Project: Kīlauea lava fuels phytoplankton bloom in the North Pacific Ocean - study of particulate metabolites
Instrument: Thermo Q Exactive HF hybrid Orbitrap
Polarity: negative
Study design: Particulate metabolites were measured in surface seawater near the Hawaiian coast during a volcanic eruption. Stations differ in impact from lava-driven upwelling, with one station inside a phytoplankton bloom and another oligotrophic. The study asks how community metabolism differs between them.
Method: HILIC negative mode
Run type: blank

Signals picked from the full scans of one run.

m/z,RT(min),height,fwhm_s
184.937,15.34,8.1e4,11
283.630,15.34,7.4e4,33
218.914,15.34,6.8e4,11
194.868,15.36,8.1e4,11
61.010,15.37,1.3e5,24
199.170,15.37,8.1e4,12
165.019,15.40,9.9e4,95
172.976,15.42,8.2e4,9
60.967,15.44,2.5e5,11
328.906,15.45,1.2e5,40
150.959,15.45,8.8e4,18
107.049,15.48,7.1e4,11
214.833,15.48,6.8e4,16
150.937,15.48,5.2e4,9
132.056,15.52,1.8e5,4
109.040,15.55,1.8e5,17
91.029,15.55,1.2e5,12
199.170,15.55,8.5e4,12
330.905,15.55,7.7e4,16
171.139,15.55,7.6e4,6
227.767,15.56,1.3e5,8
258.883,15.56,8.7e4,26
112.985,15.56,8.3e4,48
212.872,15.56,6.8e4,9
125.899,15.58,1.9e5,10
133.984,15.58,8.6e4,17
96.969,15.58,6.8e4,11
154.947,15.58,6.4e4,15
61.009,15.59,1.1e5,11
290.867,15.59,7.4e4,17
284.268,15.63,8.2e4,16
227.764,15.64,1.3e5,32
241.895,15.64,1.2e5,20
238.908,15.66,9.4e4,8
117.018,15.66,6.4e4,6
60.979,15.69,1.4e5,15
190.975,15.69,1.3e5,23
207.953,15.69,1.1e5,13
61.027,15.70,2.0e5,12
233.154,15.70,7.2e4,16
